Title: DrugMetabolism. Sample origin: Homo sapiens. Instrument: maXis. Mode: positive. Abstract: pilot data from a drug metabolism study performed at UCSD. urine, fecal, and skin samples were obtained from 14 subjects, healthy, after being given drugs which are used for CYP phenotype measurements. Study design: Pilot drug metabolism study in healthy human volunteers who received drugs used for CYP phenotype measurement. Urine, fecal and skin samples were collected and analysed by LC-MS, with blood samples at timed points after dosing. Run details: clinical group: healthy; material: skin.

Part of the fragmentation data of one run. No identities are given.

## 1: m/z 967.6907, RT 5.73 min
99.075 ... 2.4, 101.089 ... 2.4, 108.081 ... 5.7, 137.103 ... 2.3, 175.131 ... 5.0, 233.176 ... 3.8, 262.202 ... 2.1, 463.336 ... 2.5, 481.365 ... 2.9, 533.372 ... 2.8, 963.713 ... 3.8, 964.639 ... 3.2, 965.577 ... 2.3, 967.689 ... 100.0

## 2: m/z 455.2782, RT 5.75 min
144.064 ... 4.3, 149.036 ... 4.8, 155.104 ... 4.0, 169.091 ... 4.1, 205.187 ... 5.0, 243.209 ... 5.0, 280.228 ... 4.0, 418.386 ... 5.4, 437.403 ... 4.0, 452.352 ... 8.0, 453.339 ... 13.7, 453.390 ... 4.0, 453.448 ... 4.0, 455.280 ... 100.0

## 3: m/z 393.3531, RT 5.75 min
81.064 ... 28.7, 125.129 ... 43.9, 139.147 ... 16.8, 145.098 ... 19.7, 147.115 ... 37.4, 157.098 ... 19.0, 159.114 ... 14.2, 161.137 ... 21.6, 213.161 ... 24.2, 225.166 ... 18.1, 253.195 ... 24.8, 311.241 ... 19.3, 333.294 ... 14.8, 393.356 ... 100.0

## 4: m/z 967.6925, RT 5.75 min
87.038 ... 3.1, 115.073 ... 4.6, 117.088 ... 6.5, 137.105 ... 4.7, 175.127 ... 4.6, 233.173 ... 10.5, 291.217 ... 9.3, 349.256 ... 3.1, 407.812 ... 4.1, 459.320 ... 3.7, 964.519 ... 4.4, 964.614 ... 6.6, 965.619 ... 4.2, 967.689 ... 100.0

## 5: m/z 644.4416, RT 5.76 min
81.025 ... 24.4, 87.039 ... 69.0, 99.075 ... 30.0, 108.083 ... 25.1, 115.074 ... 28.4, 117.087 ... 66.7, 137.103 ... 27.4, 157.126 ... 42.2, 175.131 ... 100.0, 200.119 ... 36.3, 203.129 ... 21.1, 229.146 ... 22.1, 233.179 ... 37.6, 641.461 ... 38.6

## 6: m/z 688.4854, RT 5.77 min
117.089 ... 46.6, 157.102 ... 28.5, 157.118 ... 33.3, 175.131 ... 65.8, 186.125 ... 100.0, 215.142 ... 55.3, 233.172 ... 34.8, 273.189 ... 28.2, 389.256 ... 31.2, 447.286 ... 29.4, 563.375 ... 32.1, 685.450 ... 31.8, 685.496 ... 26.4, 688.483 ... 27.6

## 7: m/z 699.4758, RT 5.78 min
125.096 ... 2.6, 186.121 ... 2.5, 233.175 ... 2.5, 255.188 ... 2.6, 273.177 ... 3.1, 297.280 ... 3.8, 341.296 ... 2.7, 355.067 ... 3.5, 696.561 ... 2.8, 696.623 ... 2.9, 697.009 ... 2.9, 697.476 ... 8.7, 697.570 ... 6.0, 699.477 ... 100.0

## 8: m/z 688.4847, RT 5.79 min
117.088 ... 64.6, 157.100 ... 56.9, 175.132 ... 41.0, 186.124 ... 100.0, 215.143 ... 88.8, 233.171 ... 23.2, 244.168 ... 51.4, 273.188 ... 51.6, 302.206 ... 55.7, 563.376 ... 32.1, 679.461 ... 27.3, 685.488 ... 29.0, 686.452 ... 73.3, 686.955 ... 25.9

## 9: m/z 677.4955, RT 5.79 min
87.038 ... 23.8, 108.083 ... 52.9, 115.073 ... 25.2, 117.088 ... 100.0, 137.104 ... 66.4, 166.127 ... 63.1, 175.132 ... 99.4, 204.154 ... 36.8, 233.176 ... 64.9, 262.199 ... 30.5, 291.217 ... 20.4, 337.108 ... 24.2, 365.131 ... 40.5, 675.487 ... 19.6

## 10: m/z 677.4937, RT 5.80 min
99.077 ... 21.0, 108.083 ... 73.5, 115.071 ... 17.8, 117.087 ... 60.2, 137.104 ... 62.9, 166.126 ... 40.7, 175.132 ... 100.0, 195.148 ... 17.4, 204.152 ... 63.5, 233.174 ... 56.9, 262.200 ... 17.2, 291.217 ... 17.5, 337.105 ... 31.5, 365.136 ... 65.6

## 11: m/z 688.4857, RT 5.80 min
117.087 ... 11.9, 175.132 ... 12.8, 186.123 ... 22.3, 215.142 ... 10.1, 233.175 ... 6.2, 244.166 ... 8.5, 273.186 ... 10.0, 302.208 ... 8.9, 389.248 ... 10.6, 505.332 ... 12.7, 563.374 ... 6.3, 621.420 ... 7.3, 686.451 ... 100.0, 686.948 ... 64.7

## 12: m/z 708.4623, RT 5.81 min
108.081 ... 2.1, 175.137 ... 2.4, 247.058 ... 2.8, 319.880 ... 2.0, 337.106 ... 3.9, 365.137 ... 13.5, 366.144 ... 2.6, 395.313 ... 3.0, 438.733 ... 2.1, 705.403 ... 3.4, 705.491 ... 6.8, 705.979 ... 7.6, 706.491 ... 6.7, 708.463 ... 100.0
